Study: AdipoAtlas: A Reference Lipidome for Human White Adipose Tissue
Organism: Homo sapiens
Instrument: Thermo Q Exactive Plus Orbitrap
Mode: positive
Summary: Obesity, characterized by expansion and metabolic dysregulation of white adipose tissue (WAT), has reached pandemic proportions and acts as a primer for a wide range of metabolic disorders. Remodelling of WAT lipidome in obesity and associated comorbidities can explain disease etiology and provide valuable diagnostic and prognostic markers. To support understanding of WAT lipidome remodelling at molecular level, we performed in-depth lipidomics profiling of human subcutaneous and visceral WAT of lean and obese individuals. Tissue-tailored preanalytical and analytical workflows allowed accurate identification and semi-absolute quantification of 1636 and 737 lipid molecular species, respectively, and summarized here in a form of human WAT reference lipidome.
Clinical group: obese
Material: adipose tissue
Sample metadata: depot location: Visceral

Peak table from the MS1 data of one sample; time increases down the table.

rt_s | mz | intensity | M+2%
73 | 356.243 | 2.2e5 | -
73 | 173.117 | 2.2e5 | -
73 | 769.549 | 2.2e5 | -
73 | 298.246 | 2.2e5 | -
73 | 492.317 | 2.1e5 | -
73 | 274.082 | 2.1e5 | -
73 | 183.138 | 2.1e5 | -
73 | 193.123 | 2.0e5 | -
74 | 185.117 | 1.7e6 | -
74 | 151.098 | 1.5e6 | -
74 | 272.222 | 1.2e6 | -
74 | 163.098 | 1.2e6 | -
74 | 834.579 | 1.1e6 | -
74 | 239.994 | 6.3e5 | -
74 | 213.017 | 4.8e5 | -
74 | 180.125 | 4.4e5 | -
74 | 171.102 | 4.2e5 | -
74 | 163.133 | 3.5e5 | -
74 | 241.144 | 2.5e5 | -
74 | 233.151 | 2.3e5 | -
74 | 215.012 | 2.3e5 | -
74 | 254.102 | 2.1e5 | -
74 | 436.328 | 7.7e5 | -
74 | 254.212 | 5.0e5 | -
74 | 207.099 | 5.0e5 | -
74 | 295.067 | 4.5e5 | -
74 | 350.207 | 4.2e5 | -
74 | 427.310 | 3.6e5 | -
74 | 408.261 | 3.3e5 | -
74 | 335.006 | 3.1e5 | -
74 | 257.981 | 3.0e5 | -
74 | 241.992 | 2.9e5 | -
74 | 231.135 | 2.3e5 | -
74 | 281.175 | 2.1e5 | -
74 | 182.104 | 2.1e5 | -
75 | 433.205 | 6.4e5 | -
75 | 405.127 | 3.6e5 | -
75 | 261.017 | 3.4e5 | -
75 | 239.164 | 2.8e5 | -
75 | 461.364 | 2.7e5 | -
75 | 230.212 | 2.5e5 | -
75 | 583.298 | 2.4e5 | -
75 | 426.306 | 2.5e6 | -
75 | 227.176 | 2.2e6 | -
75 | 464.286 | 8.6e5 | -
75 | 272.197 | 5.1e5 | -
75 | 436.309 | 4.8e5 | -
75 | 175.002 | 4.3e5 | -
75 | 330.337 | 4.3e5 | -
75 | 258.207 | 4.0e5 | -
75 | 820.600 | 3.3e5 | -
75 | 469.241 | 3.0e5 | -
75 | 196.097 | 2.8e5 | -
75 | 531.370 | 2.7e5 | -
75 | 272.259 | 2.6e5 | -
75 | 447.259 | 2.5e5 | -
75 | 240.196 | 2.4e5 | -
76 | 446.296 | 1.6e6 | -
76 | 504.346 | 1.1e6 | -
76 | 182.093 | 8.2e5 | -
76 | 477.231 | 7.6e5 | -
76 | 372.259 | 6.0e5 | -
76 | 291.070 | 5.2e5 | -
76 | 542.239 | 5.1e5 | -
76 | 966.695 | 4.1e5 | -
76 | 184.133 | 4.1e5 | -
76 | 374.913 | 2.5e5 | -
76 | 582.411 | 2.5e5 | -
76 | 417.793 | 2.5e5 | -
76 | 170.118 | 2.4e5 | -
76 | 428.410 | 2.0e5 | -
76 | 419.818 | 8.1e5 | -
76 | 281.186 | 3.0e5 | -
76 | 537.169 | 2.4e5 | -
76 | 750.529 | 2.4e5 | -
76 | 309.170 | 2.3e5 | -
77 | 972.734 | 5.7e5 | -
77 | 236.149 | 2.9e5 | -
77 | 455.249 | 2.8e5 | -
77 | 994.726 | 2.5e5 | -
77 | 489.359 | 2.0e5 | -
77 | 398.275 | 5.8e5 | -
77 | 700.485 | 5.2e5 | -
77 | 271.093 | 4.4e5 | -
77 | 737.015 | 2.8e5 | -
77 | 259.154 | 2.8e5 | -
77 | 478.234 | 2.4e5 | -
78 | 256.208 | 6.6e5 | -
78 | 171.102 | 4.9e5 | -
78 | 330.212 | 4.5e5 | -
78 | 476.351 | 4.3e5 | -
78 | 183.078 | 3.8e5 | -
78 | 214.084 | 3.7e5 | -
78 | 383.288 | 3.3e5 | -
78 | 313.186 | 2.7e5 | -
78 | 632.349 | 2.3e5 | -
79 | 185.129 | 1.9e6 | -
79 | 272.186 | 1.2e6 | -
79 | 436.254 | 5.8e5 | -
79 | 279.155 | 5.7e5 | -
